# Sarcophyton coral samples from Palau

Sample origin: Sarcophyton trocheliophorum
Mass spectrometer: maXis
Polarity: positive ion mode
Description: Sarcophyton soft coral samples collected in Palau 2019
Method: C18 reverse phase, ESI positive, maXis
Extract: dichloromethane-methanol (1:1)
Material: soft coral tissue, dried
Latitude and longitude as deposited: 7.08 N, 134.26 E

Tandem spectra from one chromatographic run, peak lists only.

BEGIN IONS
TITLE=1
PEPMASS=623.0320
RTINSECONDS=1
623.0317 100
558.0154 28
541.0070 8
540.0035 88
477.9854 34
475.9884 18
457.9800 4
455.9811 18
415.9648 11
413.9698 12
393.9619 20
351.9499 9
333.9382 4
331.9423 11
289.9293 5
269.9204 4
END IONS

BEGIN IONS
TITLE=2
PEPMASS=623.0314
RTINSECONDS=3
623.0319 100
558.0144 25
541.0060 9
540.0037 84
477.9847 32
475.9898 19
457.9782 5
455.9817 16
415.9649 11
413.9692 13
393.9615 16
373.9570 4
351.9488 8
331.9422 10
325.2010 4
291.9248 4
290.9136 4
289.9280 5
END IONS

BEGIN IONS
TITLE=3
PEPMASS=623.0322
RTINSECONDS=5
623.0317 100
558.0147 25
541.0071 8
540.0033 80
477.9841 31
475.9886 16
457.9765 5
455.9812 15
415.9656 10
413.9698 12
393.9615 17
351.9482 7
331.9420 10
289.9283 6
287.9344 4
END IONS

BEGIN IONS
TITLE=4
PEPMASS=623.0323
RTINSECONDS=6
623.0319 100
558.0146 26
541.0054 9
540.0035 87
477.9848 32
475.9895 18
457.9795 4
455.9825 16
415.9658 11
413.9695 11
393.9628 18
353.9453 4
351.9488 7
331.9431 9
325.2030 4
289.9292 7
287.9324 4
END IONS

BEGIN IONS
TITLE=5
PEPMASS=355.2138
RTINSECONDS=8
355.2136 100
176.9077 6
171.0942 5
169.0721 5
END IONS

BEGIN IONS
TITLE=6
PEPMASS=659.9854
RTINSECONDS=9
602.0204 15
361.2242 9
359.2484 13
359.2077 18
358.1899 21
357.1925 49
357.1538 10
356.2205 23
356.1791 16
355.2141 100
355.1801 51
346.2296 9
343.2125 52
342.1985 32
341.1970 99
340.1852 17
339.1841 34
325.2005 27
END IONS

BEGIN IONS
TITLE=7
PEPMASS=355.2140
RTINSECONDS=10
355.2145 100
353.1629 5
211.1254 4
183.0939 4
END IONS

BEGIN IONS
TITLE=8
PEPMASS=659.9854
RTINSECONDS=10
622.0269 11
602.0167 6
359.2045 14
358.2009 9
357.1935 49
356.2154 30
356.1757 9
355.2128 99
355.1774 57
345.2275 15
345.1819 6
343.2126 68
342.2010 27
341.1991 100
340.1834 15
339.1790 32
327.2190 8
325.2050 32
END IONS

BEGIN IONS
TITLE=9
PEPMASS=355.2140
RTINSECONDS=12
355.2127 100
353.1970 5
311.9271 4
241.8681 5
215.1217 4
212.9179 4
165.0168 4
131.0597 4
END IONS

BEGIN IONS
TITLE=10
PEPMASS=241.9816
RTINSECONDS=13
220.9627 18
218.9642 100
200.9508 52
191.9673 21
190.9662 68
186.0772 75
182.9391 42
172.9547 32
164.9668 18
162.9688 85
154.9414 34
144.9561 29
138.9442 29
137.0430 24
126.9432 33
112.0187 26
108.9303 38
84.9239 19
END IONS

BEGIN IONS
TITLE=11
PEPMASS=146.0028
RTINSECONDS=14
144.0751 100
139.9352 5
130.0505 4
129.0479 14
128.0420 10
119.8888 6
116.0351 4
114.0248 10
103.9418 4
102.0577 15
101.0126 3
98.0633 4
87.0075 9
86.0236 4
70.0267 6
62.9087 3
60.0419 3
58.0268 4
END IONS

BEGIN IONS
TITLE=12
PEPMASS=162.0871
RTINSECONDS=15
162.0873 100
160.0714 10
142.0587 1
130.0568 2
128.0773 3
118.0583 1
116.0755 8
114.0607 2
103.0056 12
102.0585 23
101.9436 1
98.0639 1
88.0421 1
88.0032 1
84.9922 5
83.0366 2
83.0128 1
60.0415 1
END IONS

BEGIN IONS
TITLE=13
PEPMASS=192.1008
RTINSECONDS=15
192.1003 100
190.0289 24
177.0546 9
176.0413 6
164.0454 7
133.0212 28
132.0729 34
131.0437 9
130.9494 12
127.9893 8
115.0080 8
109.9763 7
105.0204 9
102.0587 91
100.9869 10
88.9882 19
87.0089 11
75.0076 11
END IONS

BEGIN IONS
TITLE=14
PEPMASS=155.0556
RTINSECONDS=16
155.0556 39
137.0427 10
111.0578 9
110.0515 61
109.0440 100
95.0262 20
68.0107 4
END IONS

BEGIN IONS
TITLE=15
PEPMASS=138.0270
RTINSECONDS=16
138.0270 100
136.0104 4
125.0169 4
123.0253 1
120.0148 2
119.0044 4
111.0315 2
110.0281 13
110.0044 2
96.0106 13
95.0340 5
94.0306 62
93.0221 20
92.0147 45
80.0122 3
79.0048 10
77.9964 15
64.9992 7
END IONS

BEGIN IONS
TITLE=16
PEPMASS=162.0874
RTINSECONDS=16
162.0874 100
160.1061 2
160.0723 11
144.0716 2
130.0577 3
128.0842 2
119.9591 2
116.0756 7
115.0318 3
114.0627 3
103.0614 1
103.0059 9
102.0581 21
84.9922 5
83.0366 2
70.0275 2
60.9871 2
60.0416 2
END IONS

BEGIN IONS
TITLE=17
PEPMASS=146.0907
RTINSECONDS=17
146.0904 100
144.0756 50
137.9009 3
128.0423 5
121.9886 4
119.8882 10
117.0397 6
115.0258 4
114.0256 8
101.0121 3
98.0646 4
98.0440 3
87.0086 4
84.0068 3
78.9617 5
END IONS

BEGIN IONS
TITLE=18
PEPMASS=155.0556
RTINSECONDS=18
155.0551 33
137.0428 13
111.0579 8
110.0518 56
109.0440 100
95.0262 17
68.0107 3
END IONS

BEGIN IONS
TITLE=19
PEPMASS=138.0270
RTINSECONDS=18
138.0265 100
136.0101 5
125.0172 5
124.0093 2
119.0041 5
110.0286 9
110.0020 2
96.0111 10
95.0332 8
94.0308 51
94.0072 2
93.0214 17
92.0151 42
80.0130 2
79.0045 9
77.9975 11
67.0158 3
64.9994 5
END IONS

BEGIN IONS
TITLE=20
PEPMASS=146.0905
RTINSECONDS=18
146.0901 24
144.0522 100
143.0458 81
142.0368 16
128.0257 8
127.0258 14
121.9904 4
119.8886 4
118.0318 11
117.0283 31
116.0243 17
115.0232 69
103.0206 9
92.0214 5
91.0191 26
90.0123 4
89.0039 5
77.0013 4
END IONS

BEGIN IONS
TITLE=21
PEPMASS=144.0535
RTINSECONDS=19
144.0527 100
142.0375 27
129.0282 5
128.0244 9
127.0246 12
126.0154 3
118.0327 7
117.0275 57
116.0292 23
115.0234 80
103.0207 10
97.0413 3
95.0160 4
92.0214 3
91.0194 40
90.0115 9
89.0028 10
85.0516 3
END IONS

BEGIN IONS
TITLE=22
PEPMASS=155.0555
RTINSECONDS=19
155.0556 41
137.0426 12
111.0567 9
110.0514 59
109.0441 100
95.0268 23
68.0108 5
END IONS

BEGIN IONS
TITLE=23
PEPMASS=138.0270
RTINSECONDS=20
138.0269 100
136.0111 4
125.0169 6
119.0050 2
112.0071 2
110.0276 18
97.0421 2
97.0143 2
96.0104 12
95.0347 6
94.0309 56
94.0056 2
93.0215 17
92.0149 42
80.0101 4
79.0027 4
77.9971 15
65.0004 7
END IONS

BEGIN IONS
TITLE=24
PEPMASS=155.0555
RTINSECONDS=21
155.0554 41
137.0424 10
111.0573 8
110.0518 66
109.0441 100
95.0261 25
68.0108 6
END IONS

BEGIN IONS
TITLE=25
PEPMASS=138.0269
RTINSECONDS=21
138.0268 100
136.0127 3
125.0202 7
120.9987 2
120.0141 5
110.0287 16
108.0451 2
99.9455 2
96.0102 10
95.0324 5
95.0149 3
94.0315 60
93.0229 25
92.0150 48
80.0124 3
79.0034 2
77.9969 19
64.9989 4
END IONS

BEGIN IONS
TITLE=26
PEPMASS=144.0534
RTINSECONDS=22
144.0532 100
142.0399 8
129.0275 8
128.0330 13
121.9898 11
120.9563 5
119.8892 17
118.0331 9
117.0277 20
115.0235 48
112.9993 10
104.0184 6
103.0217 7
91.0187 20
76.9996 10
END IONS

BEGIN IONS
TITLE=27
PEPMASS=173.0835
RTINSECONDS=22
155.0327 4
149.9112 5
145.0584 8
145.0403 5
144.0539 100
143.0450 11
131.0551 5
128.0781 9
128.0217 6
117.0359 5
117.0253 4
103.9770 5
90.9416 4
90.8693 12
87.9792 4
84.9231 5
80.9580 4
77.0026 4
END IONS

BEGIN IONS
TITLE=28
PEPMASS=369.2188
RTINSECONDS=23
187.0869 60
175.0885 82
163.0870 50
159.0913 72
149.0685 90
147.0885 67
147.0533 49
145.0735 83
143.0563 52
139.0831 90
135.0530 72
133.0720 95
125.0673 51
121.0707 100
119.0543 80
107.0532 49
99.0118 57
79.0172 55
END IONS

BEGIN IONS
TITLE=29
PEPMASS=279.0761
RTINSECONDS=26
279.0753 12
213.0930 20
205.0251 3
204.0225 48
187.0130 3
186.0102 32
155.9855 43
125.0599 6
124.0570 100
123.0491 3
122.0412 9
110.0279 3
109.0160 4
108.0124 62
107.0278 3
95.0263 6
93.0213 3
92.0149 29
END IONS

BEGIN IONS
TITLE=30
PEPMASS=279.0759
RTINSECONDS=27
279.0751 8
213.0933 15
204.0228 46
186.0105 27
156.9888 3
155.9852 42
125.0595 6
124.0572 100
123.0486 3
122.0414 8
110.0275 3
109.0159 3
108.0122 62
107.0273 3
95.0266 6
93.0217 3
92.0148 30
64.9988 3
END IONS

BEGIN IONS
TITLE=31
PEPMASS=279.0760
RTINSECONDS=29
279.0762 12
213.0934 30
205.0238 5
204.0227 47
186.0097 35
156.9881 4
155.9850 37
125.0589 11
124.0572 100
123.0467 4
122.0417 13
110.0292 4
108.0125 76
105.0379 4
95.0248 4
93.0227 7
92.0151 39
91.0199 4
END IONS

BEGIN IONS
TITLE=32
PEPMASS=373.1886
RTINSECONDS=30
373.1896 100
355.1812 6
227.0860 5
215.0884 6
185.0768 5
175.0508 5
161.0701 6
157.0763 7
147.0549 13
143.0593 4
135.0865 8
133.0708 4
131.0557 7
129.0400 5
121.0348 5
119.0551 9
107.0527 6
95.0158 5
END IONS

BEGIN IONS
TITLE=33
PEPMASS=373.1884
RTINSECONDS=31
373.1889 100
371.1714 6
356.1834 5
355.1801 10
313.9284 3
271.9114 4
247.9136 3
229.9079 4
215.0884 3
195.0941 6
159.0942 4
157.0749 3
147.0535 5
145.0730 5
131.0550 3
130.0473 3
119.0543 3
105.0391 3
END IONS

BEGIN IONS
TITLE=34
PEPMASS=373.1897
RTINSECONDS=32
373.1910 100
371.2043 8
371.1726 13
355.1829 7
353.9488 7
331.1612 4
327.9473 4
300.9728 4
247.9127 5
209.1078 5
169.0760 6
165.0676 4
159.0882 5
133.0716 11
121.0701 8
119.0516 5
107.0528 7
105.0380 8
END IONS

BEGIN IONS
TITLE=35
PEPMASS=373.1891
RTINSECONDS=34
373.1880 100
371.2433 3
371.1770 5
356.2474 7
355.1743 6
325.1191 3
313.9301 3
288.9153 3
263.0812 4
183.0985 3
175.0580 3
164.0753 3
157.0808 4
151.0491 3
145.0772 4
141.0424 5
121.0367 4
119.0582 6
END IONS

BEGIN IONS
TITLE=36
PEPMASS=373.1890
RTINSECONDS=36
373.1898 100
371.1719 9
355.1790 2
301.1630 2
297.9812 2
247.9163 2
227.0824 2
227.0380 2
177.0720 2
163.0495 3
159.0923 3
135.0522 3
135.0173 2
121.0347 2
119.0552 2
109.0327 2
107.0537 2
105.0361 3
END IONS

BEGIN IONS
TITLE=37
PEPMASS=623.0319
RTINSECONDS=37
623.0311 100
558.0142 30
541.0061 11
540.0038 95
478.9828 5
477.9842 38
475.9898 21
457.9794 9
455.9830 17
415.9639 13
413.9689 15
393.9625 21
353.9448 5
351.9490 10
333.9386 4
331.9420 13
289.9286 8
269.9207 4
END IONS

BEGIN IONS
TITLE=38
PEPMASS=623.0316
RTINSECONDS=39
623.0312 100
558.0145 27
541.0054 10
540.0038 87
477.9847 34
475.9882 19
457.9781 6
455.9826 18
415.9652 13
413.9705 14
395.9581 4
393.9619 21
373.9541 4
353.9459 4
351.9502 7
331.9432 11
290.9134 4
289.9291 7
END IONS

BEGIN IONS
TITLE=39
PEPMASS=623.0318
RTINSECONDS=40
623.0317 100
558.0145 26
541.0059 10
540.0035 83
477.9847 34
475.9897 19
457.9785 5
455.9819 17
415.9656 11
413.9697 12
393.9630 20
373.9547 4
351.9490 7
331.9423 10
289.9280 6
269.9225 5
END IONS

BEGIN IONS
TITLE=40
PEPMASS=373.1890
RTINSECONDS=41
373.1884 100
371.1736 17
359.1823 4
355.1758 4
353.9340 3
343.1817 4
297.9712 4
276.9688 4
261.0977 3
253.0664 3
247.9127 3
243.9228 4
215.0802 3
165.0532 3
162.0690 3
119.0552 4
107.0528 5
105.0373 5
END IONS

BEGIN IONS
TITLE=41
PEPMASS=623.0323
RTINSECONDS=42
623.0315 100
558.0151 28
541.0092 9
540.0035 81
478.9818 4
477.9843 31
475.9904 17
457.9799 6
455.9832 18
415.9654 14
413.9697 11
393.9630 18
353.9468 5
351.9493 7
331.9414 10
289.9284 6
269.9221 4
END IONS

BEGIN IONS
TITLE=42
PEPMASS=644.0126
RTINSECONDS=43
644.0098 29
622.0276 7
602.0167 7
373.1866 7
357.1953 6
344.2071 5
343.2179 7
343.1742 9
342.1984 11
341.1982 36
340.1854 7
339.1787 24
328.2245 6
327.2170 48
326.2052 14
325.2005 100
291.1429 10
199.1267 4
END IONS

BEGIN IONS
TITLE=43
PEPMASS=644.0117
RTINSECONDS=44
644.0120 27
622.0257 4
602.0205 22
387.1730 7
361.2331 5
360.1835 5
359.1683 5
357.1442 6
343.1765 4
342.2023 8
341.1986 37
339.1816 24
337.1753 4
328.2162 13
327.2169 36
326.2025 27
325.2003 100
249.0854 5
END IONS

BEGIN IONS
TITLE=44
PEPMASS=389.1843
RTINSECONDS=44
389.1842 100
387.1693 14
373.1839 6
371.1675 9
369.1588 5
360.1855 7
359.1774 13
341.1666 21
295.1127 4
258.1419 4
233.0948 6
217.0585 4
189.0174 4
176.0922 4
166.0669 4
149.1032 4
145.0732 6
133.0741 6
END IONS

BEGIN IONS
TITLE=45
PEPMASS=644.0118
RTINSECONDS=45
644.0111 11
602.0152 13
502.1326 3
422.7865 4
405.1670 4
357.1928 4
343.2146 8
341.1978 34
340.1881 10
339.1822 19
328.2194 9
327.2173 37
326.2022 25
325.2010 100
301.7978 3
270.9009 3
107.0556 3
END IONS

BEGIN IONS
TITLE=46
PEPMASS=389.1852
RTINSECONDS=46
389.1855 100
387.2116 6
387.1718 24
371.1696 4
369.2084 5
369.1561 6
359.1763 11
343.1741 7
341.1653 13
331.1383 6
315.1472 6
273.1290 9
233.1030 6
147.0548 6
133.0328 5
131.0569 8
123.0501 5
119.0528 6
END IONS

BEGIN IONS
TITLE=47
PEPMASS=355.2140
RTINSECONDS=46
355.2123 100
353.2019 8
353.1668 7
207.0952 9
189.0789 9
171.0914 8
164.0894 6
160.9007 6
159.0910 9
149.0695 14
147.0522 8
133.0729 7
123.0479 6
121.0347 6
119.0533 6
117.0364 11
107.0519 10
99.0089 6
END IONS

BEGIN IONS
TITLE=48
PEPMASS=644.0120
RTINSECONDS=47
644.0126 22
622.0316 3
602.0207 10
582.0167 3
359.2005 3
357.1877 5
343.2098 12
342.2016 8
341.1960 33
340.1859 5
339.1847 25
337.1773 3
328.2221 17
327.2164 35
327.1797 5
326.2032 26
325.2014 100
324.1855 5
END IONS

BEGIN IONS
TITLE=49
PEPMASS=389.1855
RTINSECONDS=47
389.1847 100
387.1718 22
373.1963 8
371.1781 6
369.1600 3
360.1765 3
359.1760 10
342.1646 4
341.1692 7
331.1364 4
327.1154 3
315.1454 3
273.1291 5
229.1428 3
225.1408 3
189.0693 3
187.0880 3
157.0748 4
END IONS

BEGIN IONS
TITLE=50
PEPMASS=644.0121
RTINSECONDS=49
644.0114 13
622.0364 7
602.0188 8
521.9952 5
381.9959 4
359.1850 4
343.2168 6
343.1714 6
342.2007 10
341.1979 19
341.1601 4
340.1814 7
339.1823 28
328.2292 4
327.2162 37
327.1868 5
326.2063 29
325.2016 100
END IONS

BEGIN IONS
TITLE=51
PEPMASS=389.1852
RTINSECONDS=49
389.1845 100
387.1713 23
373.1934 5
372.1809 4
371.1719 10
359.1796 8
343.1690 4
341.1709 13
331.1405 4
315.1486 4
302.2001 3
289.1291 5
273.1306 3
211.1290 4
205.0645 3
189.0658 3
161.1058 3
107.0550 4
END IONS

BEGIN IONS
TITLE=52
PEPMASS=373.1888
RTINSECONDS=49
373.1883 100
371.1742 18
370.1960 4
357.1931 4
356.1844 5
355.1759 3
325.1928 3
313.9287 4
199.0901 4
173.1083 3
167.0941 4
163.0486 4
152.1156 3
149.0664 4
145.0739 5
123.0487 3
120.9482 5
95.0527 4
END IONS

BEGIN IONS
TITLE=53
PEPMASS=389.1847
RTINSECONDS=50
389.1848 100
387.2056 11
387.1687 27
373.1870 7
371.1755 13
359.1793 11
357.1610 10
342.1690 4
341.1688 9
331.1459 6
315.1447 5
245.0646 4
219.0771 3
205.0590 4
158.0791 4
148.9987 4
105.0375 4
93.0347 4
END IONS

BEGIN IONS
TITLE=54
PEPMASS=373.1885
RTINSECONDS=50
373.1886 100
371.1743 26
357.1874 7
343.1828 3
327.1962 3
276.9664 3
271.1184 4
227.1224 3
190.0591 2
173.1042 3
173.0716 3
159.0909 4
148.9868 2
145.0767 4
143.0598 4
135.0900 4
107.0545 3
95.0518 4
END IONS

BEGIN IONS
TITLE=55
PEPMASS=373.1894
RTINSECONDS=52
373.1875 100
371.1720 25
355.9506 6
355.1735 5
351.9515 5
345.1870 5
297.9787 4
276.9695 4
185.0752 4
177.0664 4
175.0893 7
173.0710 10
171.0913 5
163.0476 5
159.0932 5
150.1033 6
131.0562 7
108.9648 4
END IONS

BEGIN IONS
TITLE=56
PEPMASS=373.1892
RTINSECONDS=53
373.1889 100
371.2137 5
371.1727 36
357.1929 7
355.9374 4
355.1818 5
331.2061 4
329.9478 5
297.1313 5
269.9300 4
247.9153 5
199.0861 5
189.0792 6
147.0889 5
145.0738 6
131.0568 6
129.0402 5
121.0702 5
END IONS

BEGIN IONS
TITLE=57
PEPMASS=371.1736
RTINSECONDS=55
371.1726 100
369.1992 14
369.1532 8
355.9538 7
355.1792 13
353.1634 6
313.9349 7
308.9772 7
247.9171 9
205.1425 6
185.1077 10
169.0732 6
147.0552 7
143.0621 8
133.0717 10
131.0562 13
121.0695 7
97.0300 6
END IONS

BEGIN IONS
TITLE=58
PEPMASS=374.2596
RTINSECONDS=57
374.2594 100
372.1741 5
356.2495 9
247.9158 4
227.1231 4
197.1078 8
189.0683 5
175.0872 5
173.1084 4
173.0746 4
159.0912 8
147.0891 4
145.0725 4
133.0730 6
131.0565 4
119.0547 6
105.0380 6
58.0259 4
END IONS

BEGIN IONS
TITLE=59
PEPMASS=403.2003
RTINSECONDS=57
403.2018 100
401.2223 8
401.1755 9
391.1800 7
359.1740 11
357.1492 8
343.1930 7
341.1934 12
263.1060 8
259.1121 23
225.0243 10
219.0789 11
191.0807 7
169.0768 11
157.0803 9
145.0707 12
115.9302 8
95.0156 7
END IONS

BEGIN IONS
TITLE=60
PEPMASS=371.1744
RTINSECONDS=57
371.1749 100
369.1996 18
356.2504 13
355.1787 15
308.0637 11
243.1171 10
213.1060 18
173.0708 14
171.0918 12
161.0703 26
147.0892 11
147.0546 11
145.0768 14
133.0736 11
121.0343 11
119.0552 28
107.0537 11
105.0403 13
END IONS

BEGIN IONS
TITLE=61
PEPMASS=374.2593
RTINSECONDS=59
374.2573 100
372.1782 20
355.1766 12
331.9514 8
311.1906 8
297.9771 11
201.1037 8
191.0870 9
187.0850 9
177.0713 9
173.0711 9
159.0912 8
143.0577 9
133.0732 11
119.0574 8
109.0348 8
105.0369 8
93.0346 8
END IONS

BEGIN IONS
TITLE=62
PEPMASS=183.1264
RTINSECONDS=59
176.9631 8
143.0568 6
140.9334 11
131.9450 8
122.9201 6
118.9841 6
118.9119 13
117.9177 6
117.0406 13
113.9315 18
105.0392 6
101.9154 5
98.9531 6
97.9360 18
84.9250 15
83.0141 7
73.0465 8
72.0422 100
END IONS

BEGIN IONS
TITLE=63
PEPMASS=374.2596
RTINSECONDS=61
374.2586 100
372.1742 48
342.1674 10
333.9367 11
318.1642 11
316.9300 15
311.9388 13
270.9581 12
247.9148 10
177.0667 10
163.0517 19
159.0593 11
149.0665 11
145.0723 10
143.0579 22
119.0565 11
112.9593 12
105.0372 13
END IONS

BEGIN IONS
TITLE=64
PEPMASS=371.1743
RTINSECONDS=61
371.1744 100
369.1945 12
369.1610 6
353.9448 9
353.1596 6
341.1664 8
288.9176 6
261.0628 6
197.1092 6
189.0821 5
185.1080 6
161.0714 8
145.0758 7
135.0524 10
131.0556 9
121.0727 5
105.0371 11
84.0433 7
END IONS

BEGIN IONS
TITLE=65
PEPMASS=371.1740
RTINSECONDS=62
371.1732 100
369.2076 7
369.1561 10
355.9367 10
355.1743 10
341.1642 9
339.1424 7
311.9410 14
297.9715 12
247.9219 8
197.0772 11
189.0659 10
177.0674 14
161.1079 8
157.0743 9
120.9451 7
111.0507 9
107.0534 8
END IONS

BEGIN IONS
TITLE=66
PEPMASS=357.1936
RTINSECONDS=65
357.1936 100
355.2147 56
355.1756 37
339.1779 12
297.1249 6
213.0223 10
185.1126 7
177.0682 6
169.0752 9
168.0560 5
163.0867 6
145.0728 8
137.0695 9
95.0509 6
END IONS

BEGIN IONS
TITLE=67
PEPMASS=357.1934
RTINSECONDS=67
357.1936 100
355.2128 78
355.1766 26
341.1618 6
339.1741 12
303.1779 6
236.1142 5
227.1229 8
223.0399 6
183.0969 6
169.0770 6
161.0740 7
160.0983 6
114.0747 6
107.0515 6
105.0393 13
END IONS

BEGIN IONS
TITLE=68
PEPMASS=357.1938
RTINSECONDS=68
357.1929 100
355.2139 51
355.1758 25
281.1697 5
270.1711 6
255.1568 8
201.1082 6
197.0736 7
195.0947 5
187.1225 5
185.1092 8
155.0581 6
147.0876 6
147.0556 5
133.0734 14
109.0349 8
105.0359 6
95.0156 6
END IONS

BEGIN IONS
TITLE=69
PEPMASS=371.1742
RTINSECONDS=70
371.1724 100
369.2319 6
369.1905 14
355.9425 8
353.1672 8
327.9918 7
311.9353 7
297.9832 7
288.9699 7
274.9238 7
271.9242 7
254.9053 7
247.9138 9
217.0177 6
158.9040 7
155.0552 6
133.0724 9
120.9458 6
END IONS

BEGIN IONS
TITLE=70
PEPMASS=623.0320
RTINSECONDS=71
623.0325 100
558.0151 27
541.0081 10
540.0035 86
477.9847 30
475.9903 20
457.9780 5
455.9808 15
415.9647 10
413.9696 13
393.9624 19
351.9492 7
331.9420 9
291.9243 4
289.9288 5
287.9326 4
END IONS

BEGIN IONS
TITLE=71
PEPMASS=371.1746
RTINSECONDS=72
371.1737 100
369.1642 6
355.1814 10
341.1670 15
313.9308 12
293.9167 7
247.9118 12
209.0235 6
205.1077 9
179.0852 6
163.0493 7
157.0754 6
149.0687 9
147.0524 7
144.0642 6
119.0554 11
107.0528 6
105.0365 6
END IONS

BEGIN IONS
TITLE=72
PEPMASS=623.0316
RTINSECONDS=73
623.0322 100
558.0146 24
541.0047 9
540.0033 86
477.9846 33
475.9896 18
457.9780 6
455.9819 15
415.9646 13
413.9688 12
393.9622 17
373.9560 4
353.9457 4
351.9516 6
331.9419 11
290.9120 4
289.9306 6
269.9214 4
END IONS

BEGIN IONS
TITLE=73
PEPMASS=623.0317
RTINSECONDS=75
623.0310 100
558.0133 28
541.0065 10
540.0032 90
477.9855 34
475.9900 17
457.9772 4
455.9814 18
415.9651 10
413.9691 11
393.9617 20
373.9550 4
351.9498 8
331.9416 10
291.9245 4
289.9283 6
269.9211 4
END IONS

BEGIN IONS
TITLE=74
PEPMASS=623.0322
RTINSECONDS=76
623.0315 100
558.0150 29
541.0074 9
540.0031 89
477.9852 35
475.9886 20
457.9777 6
455.9823 17
415.9659 11
413.9695 11
393.9621 18
373.9564 4
353.9467 4
351.9491 9
331.9422 12
329.9475 4
290.9140 4
289.9291 6
END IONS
